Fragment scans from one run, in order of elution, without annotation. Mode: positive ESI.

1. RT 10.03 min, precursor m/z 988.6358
	(317.130,45)
	(335.146,85)
	(336.155,48)
	(363.178,42)
	(395.175,58)
	(396.174,70)
	(432.207,128)
	(434.214,44)
	(450.204,51)
	(451.221,43)
	(493.366,44)
	(506.277,40)
	(580.361,59)
	(928.612,52)
	(929.636,41)
	(985.594,49)
	(986.625,116)
	(988.632,1000)

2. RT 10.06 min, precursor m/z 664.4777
	(242.116,34)
	(278.132,107)
	(324.142,38)
	(334.203,38)
	(362.198,37)
	(380.205,82)
	(398.217,34)
	(436.264,44)
	(440.226,226)
	(441.236,84)
	(492.331,88)
	(508.367,66)
	(550.368,56)
	(552.354,562)
	(553.357,130)
	(604.459,34)
	(662.500,121)
	(664.478,1000)

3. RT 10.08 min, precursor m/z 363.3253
	(212.096,135)
	(244.110,126)
	(255.208,111)
	(284.294,1000)
	(309.221,80)
	(336.321,130)
	(361.254,110)
	(363.322,585)

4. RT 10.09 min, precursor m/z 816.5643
	(184.074,40)
	(281.105,46)
	(282.105,34)
	(283.114,271)
	(284.124,59)
	(325.125,49)
	(331.177,50)
	(362.155,75)
	(634.576,32)
	(644.420,34)
	(652.587,44)
	(704.436,64)
	(731.548,44)
	(756.531,100)
	(757.536,48)
	(814.542,201)
	(815.053,50)
	(816.556,1000)

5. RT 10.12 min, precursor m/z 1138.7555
	(563.227,627)
	(564.227,242)
	(619.293,464)
	(620.292,153)
	(675.353,733)
	(676.355,417)
	(729.289,1000)
	(730.294,412)
	(731.414,811)
	(732.419,374)
	(785.354,668)
	(786.354,280)
	(787.476,297)
	(788.475,156)
	(841.415,480)
	(842.419,204)
	(843.536,230)
	(1138.753,172)

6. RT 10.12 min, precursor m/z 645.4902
	(177.089,1000)
	(190.123,71)
	(193.121,445)
	(245.118,68)
	(265.178,420)
	(266.174,87)
	(286.143,287)
	(304.157,74)
	(309.202,402)
	(310.202,100)
	(332.217,75)
	(337.234,463)
	(360.217,65)
	(378.227,388)
	(397.292,110)
	(406.220,123)
	(425.334,63)
	(469.348,179)

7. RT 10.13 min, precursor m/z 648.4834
	(177.088,629)
	(190.122,224)
	(193.121,408)
	(245.118,242)
	(265.177,170)
	(286.144,889)
	(304.151,259)
	(305.154,200)
	(309.202,570)
	(322.163,271)
	(337.232,251)
	(338.238,153)
	(378.226,1000)
	(379.229,261)
	(406.220,354)
	(469.350,189)
	(536.354,167)
	(648.490,193)

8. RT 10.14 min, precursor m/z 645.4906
	(177.088,1000)
	(178.099,102)
	(190.126,116)
	(193.119,347)
	(245.112,118)
	(265.174,371)
	(286.144,459)
	(304.154,169)
	(309.203,337)
	(322.168,143)
	(337.232,353)
	(350.161,101)
	(360.215,126)
	(378.227,252)
	(397.284,146)
	(406.224,140)
	(469.350,285)
	(643.516,110)

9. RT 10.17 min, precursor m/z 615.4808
	(177.090,1000)
	(179.105,177)
	(193.120,775)
	(195.065,573)
	(197.078,191)
	(209.145,117)
	(221.051,144)
	(223.060,621)
	(235.158,123)
	(265.174,269)
	(267.131,120)
	(309.203,616)
	(337.230,624)
	(338.230,182)
	(363.292,119)
	(469.345,387)
	(470.359,208)
	(497.370,237)

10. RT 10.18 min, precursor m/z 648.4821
	(177.087,112)
	(190.123,302)
	(240.142,113)
	(245.117,318)
	(286.143,1000)
	(287.150,155)
	(304.153,512)
	(322.162,439)
	(350.159,167)
	(351.163,135)
	(360.214,138)
	(378.227,585)
	(379.233,164)
	(406.223,282)
	(407.220,106)
	(434.290,280)
	(490.353,167)
	(648.481,118)

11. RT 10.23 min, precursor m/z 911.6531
	(314.178,95)
	(332.188,193)
	(342.172,64)
	(360.181,222)
	(361.186,52)
	(377.177,70)
	(378.190,1000)
	(379.197,208)
	(396.204,133)
	(397.207,59)
	(415.220,82)
	(416.222,47)
	(420.203,61)
	(433.230,47)
	(438.209,51)
	(508.327,48)
	(909.551,46)
	(909.611,71)

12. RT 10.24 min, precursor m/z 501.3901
	(201.020,83)
	(299.147,61)
	(351.296,70)
	(364.086,60)
	(380.103,65)
	(411.336,59)
	(449.413,46)
	(467.112,52)
	(469.362,1000)
	(470.367,295)
	(472.414,84)
	(498.378,94)
	(498.429,48)
	(499.292,36)
	(499.350,77)
	(499.420,57)
	(501.385,842)

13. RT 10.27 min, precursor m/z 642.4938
	(181.050,90)
	(181.086,105)
	(184.063,206)
	(193.051,475)
	(202.067,245)
	(203.080,99)
	(205.192,84)
	(211.059,1000)
	(229.069,589)
	(279.190,123)
	(281.227,76)
	(296.188,79)
	(314.193,576)
	(330.119,114)
	(362.351,87)
	(550.381,77)
	(639.442,125)
	(640.927,109)

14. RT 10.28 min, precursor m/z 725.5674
	(193.199,63)
	(221.122,73)
	(230.125,85)
	(237.077,186)
	(244.132,69)
	(248.123,213)
	(250.142,180)
	(266.142,266)
	(276.123,98)
	(280.161,65)
	(290.135,211)
	(294.131,1000)
	(295.130,110)
	(308.150,186)
	(313.150,64)
	(551.503,133)
	(723.506,174)
	(723.561,70)

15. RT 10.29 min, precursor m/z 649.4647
	(195.061,33)
	(213.074,61)
	(214.080,50)
	(262.256,26)
	(286.141,35)
	(339.301,26)
	(350.163,40)
	(365.188,25)
	(378.222,30)
	(425.212,40)
	(477.316,47)
	(535.318,58)
	(537.337,186)
	(538.342,63)
	(589.446,84)
	(590.458,56)
	(647.447,240)
	(649.464,1000)

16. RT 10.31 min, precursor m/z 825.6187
	(242.153,87)
	(260.165,52)
	(261.147,35)
	(270.149,60)
	(288.159,134)
	(306.168,179)
	(307.170,38)
	(316.156,194)
	(317.156,35)
	(332.153,66)
	(334.165,1000)
	(335.167,132)
	(352.175,869)
	(353.177,123)
	(464.303,60)
	(480.329,37)
	(768.543,32)
	(770.561,43)

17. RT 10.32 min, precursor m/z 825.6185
	(242.153,44)
	(288.161,146)
	(289.150,33)
	(306.170,191)
	(307.172,57)
	(316.154,201)
	(317.157,31)
	(323.198,42)
	(332.149,68)
	(334.163,1000)
	(335.166,188)
	(350.164,42)
	(352.176,744)
	(353.179,159)
	(473.305,82)
	(529.367,108)
	(566.338,32)
	(755.505,32)

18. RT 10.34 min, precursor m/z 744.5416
	(251.088,94)
	(253.106,119)
	(264.265,65)
	(271.115,47)
	(290.133,50)
	(308.151,104)
	(309.159,43)
	(310.155,46)
	(323.224,48)
	(633.425,39)
	(636.400,51)
	(666.533,57)
	(684.514,138)
	(685.522,46)
	(688.504,88)
	(742.413,54)
	(742.528,210)
	(744.538,1000)

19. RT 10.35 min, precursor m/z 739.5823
	(216.138,54)
	(234.149,76)
	(244.133,81)
	(245.134,26)
	(251.088,45)
	(262.146,108)
	(272.131,39)
	(280.150,87)
	(288.122,77)
	(290.138,225)
	(291.143,65)
	(306.132,76)
	(307.133,34)
	(308.149,1000)
	(309.151,182)
	(324.147,26)
	(551.509,50)
	(736.448,25)

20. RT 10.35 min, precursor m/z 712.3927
	(250.142,39)
	(377.318,28)
	(378.325,17)
	(433.306,27)
	(710.378,758)
	(712.392,1000)

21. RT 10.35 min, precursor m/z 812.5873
	(254.105,229)
	(264.086,214)
	(334.165,430)
	(352.176,290)
	(366.231,237)
	(367.233,206)
	(394.223,215)
	(426.248,538)
	(427.254,336)
	(468.294,228)
	(510.300,366)
	(538.370,719)
	(539.370,209)
	(580.417,394)
	(634.572,227)
	(640.439,247)
	(752.567,1000)
	(753.571,582)

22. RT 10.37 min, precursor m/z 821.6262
	(288.157,145)
	(315.209,237)
	(317.220,416)
	(323.157,216)
	(324.153,137)
	(332.146,234)
	(334.165,675)
	(343.198,375)
	(350.158,259)
	(352.178,336)
	(389.205,1000)
	(390.200,150)
	(417.269,200)
	(435.283,337)
	(477.315,227)
	(649.478,191)
	(761.604,254)
	(762.608,195)

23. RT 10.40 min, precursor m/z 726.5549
	(210.079,125)
	(228.087,254)
	(234.147,89)
	(250.144,378)
	(251.092,235)
	(262.142,157)
	(294.132,130)
	(308.149,190)
	(309.149,150)
	(322.208,113)
	(340.210,332)
	(341.213,97)
	(452.337,520)
	(453.340,218)
	(470.348,242)
	(512.354,146)
	(513.362,115)
	(724.391,1000)

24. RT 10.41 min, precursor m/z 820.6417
	(288.189,124)
	(315.204,327)
	(316.212,173)
	(317.222,207)
	(332.150,207)
	(343.205,204)
	(344.190,122)
	(345.216,230)
	(346.222,106)
	(350.158,300)
	(361.216,263)
	(368.201,112)
	(371.190,204)
	(389.209,1000)
	(390.208,378)
	(407.217,266)
	(561.407,109)
	(818.439,102)

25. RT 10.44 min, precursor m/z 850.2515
	(223.062,112)
	(225.040,104)
	(281.051,110)
	(285.012,131)
	(299.061,192)
	(300.065,89)
	(341.016,79)
	(355.070,1000)
	(356.071,247)
	(357.066,150)
	(359.028,311)
	(371.101,201)
	(429.090,210)
	(430.090,135)
	(445.118,68)
	(808.002,489)
	(808.995,89)
	(847.556,113)

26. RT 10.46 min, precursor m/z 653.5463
	(190.126,91)
	(191.100,44)
	(192.137,112)
	(193.141,35)
	(216.101,43)
	(218.117,70)
	(220.097,169)
	(236.128,151)
	(262.108,692)
	(263.110,99)
	(264.123,1000)
	(265.126,138)
	(280.119,201)
	(282.134,189)
	(283.132,43)
	(432.235,46)
	(544.359,234)
	(545.370,40)

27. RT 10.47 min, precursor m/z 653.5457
	(190.122,96)
	(192.139,195)
	(216.102,126)
	(218.116,51)
	(220.096,239)
	(225.077,39)
	(234.111,49)
	(236.129,126)
	(246.117,33)
	(262.108,593)
	(263.110,153)
	(264.123,1000)
	(265.128,188)
	(280.117,266)
	(282.133,118)
	(432.233,52)
	(544.361,189)
	(545.361,39)

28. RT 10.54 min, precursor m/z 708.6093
	(233.124,183)
	(247.240,175)
	(260.135,171)
	(260.165,156)
	(265.251,1000)
	(377.319,629)
	(378.320,225)
	(379.323,190)
	(438.281,195)
	(439.281,209)
	(448.350,240)
	(548.387,248)
	(594.405,255)
	(611.510,171)
	(704.607,376)
	(705.616,914)
	(706.523,803)
	(706.615,560)

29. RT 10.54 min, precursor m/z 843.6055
	(276.230,60)
	(293.097,60)
	(305.150,83)
	(313.211,61)
	(339.112,83)
	(441.345,59)
	(649.478,58)
	(660.585,68)
	(662.611,64)
	(679.616,61)
	(761.597,135)
	(762.599,96)
	(763.600,63)
	(783.579,315)
	(784.590,171)
	(785.584,74)
	(840.651,69)
	(843.608,1000)

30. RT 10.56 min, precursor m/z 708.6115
	(245.222,172)
	(263.239,150)
	(265.251,224)
	(266.260,73)
	(377.319,175)
	(392.283,72)
	(520.338,99)
	(548.399,101)
	(550.414,203)
	(551.414,73)
	(594.395,193)
	(595.406,127)
	(604.460,95)
	(605.450,71)
	(704.613,82)
	(705.620,320)
	(706.526,1000)
	(706.624,96)

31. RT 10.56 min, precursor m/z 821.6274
	(305.150,287)
	(317.185,145)
	(323.165,307)
	(324.168,128)
	(343.206,122)
	(345.216,1000)
	(346.215,209)
	(389.206,382)
	(407.218,193)
	(435.281,342)
	(436.280,157)
	(519.340,226)
	(547.413,227)
	(565.424,172)
	(607.428,110)
	(649.484,128)
	(819.503,119)
	(819.574,124)

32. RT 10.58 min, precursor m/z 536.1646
	(225.043,118)
	(239.096,107)
	(240.227,63)
	(253.269,63)
	(281.051,529)
	(282.284,101)
	(285.009,70)
	(299.060,1000)
	(299.306,77)
	(300.065,304)
	(301.054,59)
	(326.962,89)
	(341.021,95)
	(344.976,346)
	(345.973,113)
	(346.983,81)
	(359.033,176)
	(415.035,245)

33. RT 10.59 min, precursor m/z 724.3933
	(195.103,40)
	(211.058,35)
	(228.095,60)
	(285.127,38)
	(313.278,35)
	(316.120,36)
	(322.195,40)
	(340.208,43)
	(378.259,49)
	(470.345,37)
	(497.460,40)
	(534.378,36)
	(551.517,50)
	(554.404,86)
	(565.188,37)
	(592.386,38)
	(666.542,97)
	(724.391,1000)

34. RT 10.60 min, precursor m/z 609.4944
	(195.101,161)
	(199.149,118)
	(251.231,141)
	(257.256,111)
	(275.131,108)
	(308.300,155)
	(310.312,355)
	(311.308,261)
	(312.323,204)
	(313.270,353)
	(355.367,97)
	(383.144,129)
	(439.198,432)
	(495.266,1000)
	(495.327,101)
	(496.273,385)
	(551.326,281)
	(606.594,190)

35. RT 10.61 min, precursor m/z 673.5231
	(177.088,809)
	(178.090,100)
	(193.120,603)
	(194.116,68)
	(265.176,398)
	(281.200,72)
	(282.279,49)
	(301.288,60)
	(337.235,1000)
	(338.236,221)
	(425.323,99)
	(426.326,41)
	(497.384,259)
	(498.389,69)
	(575.504,52)
	(577.505,48)
	(652.651,65)
	(670.511,42)

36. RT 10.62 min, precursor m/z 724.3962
	(190.169,35)
	(228.091,37)
	(235.137,41)
	(236.137,35)
	(252.100,40)
	(277.194,40)
	(294.141,39)
	(295.096,37)
	(343.279,33)
	(409.411,34)
	(442.270,33)
	(490.312,39)
	(551.499,78)
	(571.236,38)
	(578.511,68)
	(721.541,43)
	(722.566,39)
	(724.392,1000)

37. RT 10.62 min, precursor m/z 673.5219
	(177.088,925)
	(178.087,109)
	(193.120,416)
	(194.125,47)
	(209.149,56)
	(239.090,37)
	(252.271,45)
	(265.177,557)
	(266.178,74)
	(281.208,42)
	(282.275,41)
	(337.234,1000)
	(338.235,194)
	(353.263,83)
	(425.324,171)
	(497.380,286)
	(498.390,80)
	(575.508,40)

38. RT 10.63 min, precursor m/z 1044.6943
	(383.138,34)
	(414.186,28)
	(432.193,111)
	(433.205,33)
	(435.211,35)
	(450.213,70)
	(452.213,36)
	(506.274,34)
	(571.481,28)
	(794.542,37)
	(983.675,38)
	(984.681,93)
	(985.696,39)
	(1039.713,32)
	(1041.713,38)
	(1042.683,80)
	(1042.756,37)
	(1044.696,1000)

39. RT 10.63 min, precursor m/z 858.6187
	(179.068,68)
	(263.092,87)
	(275.083,70)
	(278.245,89)
	(291.083,84)
	(293.102,218)
	(309.096,187)
	(311.112,1000)
	(363.155,89)
	(367.169,203)
	(386.185,72)
	(390.153,101)
	(459.282,67)
	(503.241,116)
	(676.627,138)
	(679.603,69)
	(801.530,90)
	(856.586,206)

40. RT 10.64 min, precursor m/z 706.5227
	(177.088,122)
	(178.091,109)
	(191.141,75)
	(265.177,84)
	(265.254,119)
	(337.234,176)
	(420.280,78)
	(422.262,97)
	(437.345,92)
	(520.320,74)
	(549.400,81)
	(550.411,80)
	(551.427,93)
	(594.405,242)
	(595.402,107)
	(604.451,94)
	(704.627,110)
	(706.524,1000)

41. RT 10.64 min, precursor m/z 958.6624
	(217.101,28)
	(325.177,30)
	(387.920,27)
	(406.189,70)
	(407.186,76)
	(454.365,27)
	(488.270,27)
	(596.372,33)
	(599.498,33)
	(621.800,26)
	(713.354,27)
	(799.570,30)
	(880.644,47)
	(898.627,30)
	(899.634,39)
	(955.716,45)
	(956.637,151)
	(958.657,1000)

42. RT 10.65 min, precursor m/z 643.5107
	(177.088,749)
	(178.092,85)
	(179.102,76)
	(193.118,674)
	(194.121,33)
	(209.152,52)
	(249.149,22)
	(265.176,133)
	(337.234,1000)
	(338.236,206)
	(353.263,62)
	(354.268,24)
	(366.201,21)
	(497.379,329)
	(498.384,78)

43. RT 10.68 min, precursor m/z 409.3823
	(191.181,961)
	(197.127,553)
	(203.179,559)
	(205.193,598)
	(219.209,447)
	(221.180,542)
	(227.201,486)
	(231.215,1000)
	(243.211,464)
	(253.206,726)
	(259.245,637)
	(272.260,374)
	(275.106,547)
	(284.189,492)
	(285.219,486)
	(320.933,413)
	(340.351,419)
	(407.368,547)

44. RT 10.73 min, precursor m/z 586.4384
	(167.988,32)
	(282.164,35)
	(286.154,26)
	(306.123,44)
	(362.184,91)
	(418.244,377)
	(420.244,23)
	(461.069,29)
	(474.314,1000)
	(475.074,26)
	(475.316,364)
	(475.503,24)
	(530.375,319)
	(531.373,106)
	(532.388,41)
	(586.438,77)

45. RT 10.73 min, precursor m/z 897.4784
	(190.090,57)
	(205.119,61)
	(415.171,295)
	(415.221,111)
	(417.175,79)
	(471.253,76)
	(563.225,1000)
	(564.232,374)
	(565.236,76)
	(605.254,70)
	(619.288,834)
	(620.289,189)
	(621.307,167)
	(675.352,471)
	(676.342,131)
	(731.395,90)
	(768.350,57)
	(879.487,63)

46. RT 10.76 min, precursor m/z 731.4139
	(205.119,217)
	(206.116,140)
	(251.138,247)
	(279.134,327)
	(297.140,139)
	(305.107,110)
	(381.277,188)
	(391.254,1000)
	(408.216,104)
	(413.277,185)
	(415.167,113)
	(521.396,942)
	(528.309,158)
	(539.409,324)
	(570.302,120)
	(651.545,413)
	(728.579,99)
	(731.404,651)

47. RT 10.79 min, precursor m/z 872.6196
	(317.157,29)
	(335.174,32)
	(362.158,86)
	(363.161,44)
	(364.161,27)
	(381.179,38)
	(420.202,55)
	(533.262,26)
	(535.240,32)
	(593.275,70)
	(594.245,33)
	(595.258,60)
	(644.462,41)
	(758.475,27)
	(812.605,44)
	(813.601,49)
	(870.611,101)
	(872.617,1000)

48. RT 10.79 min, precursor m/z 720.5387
	(262.140,45)
	(280.158,57)
	(298.168,43)
	(340.189,63)
	(392.276,68)
	(436.273,48)
	(452.304,283)
	(453.297,130)
	(454.362,43)
	(463.352,67)
	(548.393,146)
	(549.421,42)
	(564.426,180)
	(565.429,108)
	(608.411,320)
	(609.416,129)
	(609.447,85)
	(720.541,1000)

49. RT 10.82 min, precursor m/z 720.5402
	(260.122,29)
	(278.135,30)
	(324.141,27)
	(390.262,49)
	(436.267,71)
	(452.299,80)
	(496.291,177)
	(497.290,46)
	(548.395,145)
	(549.392,33)
	(550.405,33)
	(564.425,97)
	(608.412,621)
	(609.419,201)
	(610.410,32)
	(661.521,54)
	(716.619,27)
	(720.541,1000)

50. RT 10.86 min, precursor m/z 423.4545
	(195.123,73)
	(198.982,46)
	(217.098,65)
	(242.103,67)
	(253.201,67)
	(284.302,91)
	(322.342,70)
	(338.767,29)
	(340.259,33)
	(340.355,1000)
	(340.935,28)
	(341.361,370)
	(342.374,92)
	(344.807,31)
	(363.256,81)
	(421.239,52)

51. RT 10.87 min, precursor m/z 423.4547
	(167.989,69)
	(200.203,84)
	(281.216,84)
	(321.150,101)
	(340.355,1000)
	(340.667,40)
	(341.202,49)
	(341.356,70)
	(396.193,116)
	(421.203,93)

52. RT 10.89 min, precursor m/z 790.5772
	(179.068,35)
	(215.184,56)
	(219.175,45)
	(279.089,38)
	(305.210,36)
	(348.182,53)
	(371.202,36)
	(376.178,61)
	(417.270,52)
	(460.303,58)
	(548.395,37)
	(674.438,39)
	(675.487,36)
	(678.457,88)
	(786.590,95)
	(787.595,125)
	(788.588,46)
	(790.576,1000)

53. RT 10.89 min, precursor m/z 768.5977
	(267.087,112)
	(285.154,102)
	(294.135,110)
	(321.130,88)
	(322.126,98)
	(322.205,97)
	(350.195,313)
	(351.203,97)
	(368.208,216)
	(424.269,626)
	(425.268,206)
	(442.283,309)
	(443.274,115)
	(480.332,1000)
	(481.329,222)
	(508.398,173)
	(526.407,115)
	(554.397,104)

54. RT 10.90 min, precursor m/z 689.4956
	(173.130,23)
	(223.058,38)
	(234.083,23)
	(239.052,45)
	(239.147,26)
	(253.105,26)
	(292.157,28)
	(320.338,23)
	(433.328,32)
	(465.242,55)
	(575.500,32)
	(577.364,352)
	(578.378,62)
	(633.496,35)
	(687.504,39)
	(687.564,37)
	(687.665,23)
	(689.495,1000)

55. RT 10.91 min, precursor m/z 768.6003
	(192.062,202)
	(210.077,278)
	(211.063,155)
	(266.136,177)
	(278.142,340)
	(284.150,158)
	(294.139,310)
	(312.142,299)
	(350.199,681)
	(368.214,298)
	(396.269,343)
	(424.266,1000)
	(425.270,226)
	(480.331,959)
	(481.339,223)
	(498.339,269)
	(527.416,224)
	(554.401,319)

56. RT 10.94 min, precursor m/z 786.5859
	(184.071,24)
	(237.107,14)
	(277.214,13)
	(279.086,13)
	(281.104,21)
	(290.139,11)
	(291.143,15)
	(302.184,10)
	(318.130,12)
	(320.143,11)
	(336.143,35)
	(338.150,15)
	(506.309,14)
	(672.438,22)
	(674.463,53)
	(675.456,20)
	(784.565,143)
	(786.585,1000)

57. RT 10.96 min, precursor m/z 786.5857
	(184.075,39)
	(246.151,12)
	(281.102,26)
	(290.134,12)
	(291.142,12)
	(318.131,26)
	(319.136,11)
	(336.144,27)
	(337.145,14)
	(351.214,17)
	(425.287,12)
	(672.443,32)
	(674.463,32)
	(675.459,31)
	(676.457,11)
	(678.453,17)
	(784.571,107)
	(786.585,1000)

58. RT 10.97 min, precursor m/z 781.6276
	(184.075,111)
	(244.134,219)
	(246.148,461)
	(262.148,68)
	(274.141,80)
	(290.140,600)
	(291.140,118)
	(292.149,123)
	(308.154,83)
	(316.115,85)
	(318.134,213)
	(319.134,101)
	(334.132,103)
	(336.145,1000)
	(337.145,272)
	(354.155,80)
	(392.208,88)
	(672.455,56)

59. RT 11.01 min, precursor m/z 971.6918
	(249.110,80)
	(362.171,61)
	(421.220,66)
	(435.195,79)
	(462.394,57)
	(490.292,81)
	(620.440,61)
	(679.125,64)
	(820.242,63)
	(889.615,68)
	(889.682,84)
	(890.693,63)
	(911.673,249)
	(912.677,117)
	(913.677,64)
	(968.694,57)
	(969.710,63)
	(971.690,1000)

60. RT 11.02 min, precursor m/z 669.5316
	(193.041,142)
	(218.170,204)
	(221.042,631)
	(222.048,162)
	(223.060,321)
	(236.173,164)
	(239.065,224)
	(241.072,1000)
	(243.084,339)
	(262.161,200)
	(265.096,144)
	(281.175,329)
	(282.187,138)
	(287.286,148)
	(313.216,150)
	(385.288,182)
	(648.281,188)
	(667.516,273)

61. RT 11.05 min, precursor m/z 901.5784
	(245.137,170)
	(563.282,165)
	(589.239,596)
	(591.265,811)
	(592.261,317)
	(593.230,177)
	(593.276,203)
	(599.494,243)
	(605.236,435)
	(607.258,1000)
	(608.271,173)
	(623.280,702)
	(624.291,250)
	(625.271,583)
	(786.736,164)
	(869.564,170)
	(897.626,207)
	(901.567,475)

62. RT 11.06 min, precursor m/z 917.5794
	(234.193,114)
	(269.183,144)
	(377.291,118)
	(565.241,182)
	(579.257,250)
	(580.272,244)
	(599.498,113)
	(607.249,169)
	(621.267,207)
	(639.277,1000)
	(640.280,578)
	(641.267,388)
	(642.258,166)
	(799.569,126)
	(913.687,345)
	(914.689,770)
	(915.658,407)
	(917.575,965)

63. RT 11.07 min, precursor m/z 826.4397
	(229.140,82)
	(247.103,88)
	(247.197,68)
	(275.166,67)
	(287.207,68)
	(297.133,86)
	(325.281,73)
	(351.212,68)
	(395.209,70)
	(397.361,74)
	(414.767,80)
	(421.357,84)
	(546.473,73)
	(549.289,77)
	(560.268,68)
	(791.644,85)
	(824.622,130)
	(826.437,1000)

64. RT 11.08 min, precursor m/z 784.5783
	(184.074,369)
	(235.099,95)
	(249.154,70)
	(264.099,69)
	(297.100,136)
	(305.253,69)
	(336.147,200)
	(381.359,91)
	(424.276,110)
	(442.201,74)
	(529.385,70)
	(543.490,77)
	(624.483,82)
	(638.476,93)
	(672.445,84)
	(721.457,87)
	(781.595,136)
	(784.570,1000)

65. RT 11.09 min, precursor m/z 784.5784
	(184.081,193)
	(185.074,182)
	(213.121,131)
	(269.182,128)
	(274.142,167)
	(279.087,242)
	(290.133,345)
	(297.097,206)
	(336.148,133)
	(388.178,170)
	(405.341,165)
	(500.380,128)
	(553.413,147)
	(598.483,179)
	(672.452,179)
	(702.400,127)
	(726.608,167)
	(784.576,1000)

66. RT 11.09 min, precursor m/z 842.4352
	(217.102,117)
	(245.140,48)
	(282.053,51)
	(293.204,57)
	(397.241,50)
	(424.275,59)
	(427.431,47)
	(439.362,69)
	(456.391,54)
	(522.238,59)
	(547.387,52)
	(616.533,48)
	(714.640,53)
	(838.646,73)
	(839.454,53)
	(839.598,68)
	(840.551,79)
	(842.440,1000)

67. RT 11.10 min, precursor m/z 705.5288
	(190.078,93)
	(217.121,129)
	(223.065,71)
	(286.141,151)
	(289.263,97)
	(322.161,108)
	(325.203,126)
	(326.202,73)
	(375.301,70)
	(424.222,83)
	(434.258,69)
	(434.290,258)
	(435.297,100)
	(462.295,106)
	(645.503,140)
	(646.484,68)
	(703.503,113)
	(705.526,1000)

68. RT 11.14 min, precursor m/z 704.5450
	(190.121,221)
	(245.116,224)
	(276.161,116)
	(286.142,943)
	(287.149,132)
	(304.153,700)
	(322.164,1000)
	(323.168,214)
	(350.160,572)
	(351.159,129)
	(434.288,917)
	(435.292,260)
	(462.282,419)
	(463.286,164)
	(546.414,188)
	(574.411,150)
	(592.419,161)
	(704.542,442)

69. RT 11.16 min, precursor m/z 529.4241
	(203.095,106)
	(311.087,86)
	(313.200,85)
	(350.305,81)
	(405.372,49)
	(461.408,67)
	(471.354,70)
	(485.351,98)
	(496.800,67)
	(497.396,785)
	(498.400,435)
	(499.382,69)
	(516.406,84)
	(516.443,55)
	(525.854,66)
	(526.542,102)
	(527.541,57)
	(529.427,1000)

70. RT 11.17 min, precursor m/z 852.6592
	(245.120,89)
	(279.165,116)
	(355.064,119)
	(359.028,89)
	(371.112,96)
	(403.286,94)
	(453.301,153)
	(479.185,114)
	(500.369,134)
	(674.606,149)
	(807.999,580)
	(832.668,95)
	(849.467,109)
	(850.606,128)
	(850.645,96)
	(850.711,96)
	(851.083,96)
	(852.654,1000)

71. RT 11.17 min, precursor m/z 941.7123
	(225.050,106)
	(272.217,84)
	(395.214,95)
	(470.374,81)
	(559.384,78)
	(577.414,91)
	(611.225,78)
	(645.543,76)
	(661.227,271)
	(662.231,102)
	(829.581,125)
	(851.597,73)
	(933.056,75)
	(938.543,97)
	(939.525,223)
	(939.660,114)
	(939.750,85)
	(941.711,1000)

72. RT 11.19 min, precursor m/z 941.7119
	(201.110,153)
	(567.196,126)
	(597.508,161)
	(629.223,162)
	(630.262,130)
	(643.238,155)
	(650.288,123)
	(661.222,327)
	(661.275,141)
	(662.251,127)
	(667.268,161)
	(671.028,120)
	(776.631,143)
	(937.513,261)
	(938.512,586)
	(939.692,154)
	(939.746,174)
	(941.714,1000)

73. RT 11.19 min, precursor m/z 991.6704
	(357.075,121)
	(366.139,126)
	(409.259,90)
	(415.227,100)
	(419.300,155)
	(421.184,139)
	(490.350,97)
	(523.266,113)
	(552.333,106)
	(611.346,124)
	(637.320,86)
	(706.479,85)
	(842.421,82)
	(904.702,91)
	(987.697,104)
	(989.668,219)
	(989.726,145)
	(991.678,1000)

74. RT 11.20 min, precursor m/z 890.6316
	(293.142,95)
	(313.269,97)
	(337.295,98)
	(448.367,104)
	(472.266,97)
	(533.374,93)
	(539.234,156)
	(608.262,295)
	(609.260,622)
	(610.271,316)
	(820.632,110)
	(832.626,130)
	(860.069,105)
	(886.666,110)
	(887.572,210)
	(887.653,146)
	(888.693,225)
	(890.630,1000)

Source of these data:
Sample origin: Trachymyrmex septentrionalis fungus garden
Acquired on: maXis
Sample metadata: material: fungus garden; extract: dichloromethane/methanol; method: C18 reversed phase, ESI, maXis Q-TOF
Dataset: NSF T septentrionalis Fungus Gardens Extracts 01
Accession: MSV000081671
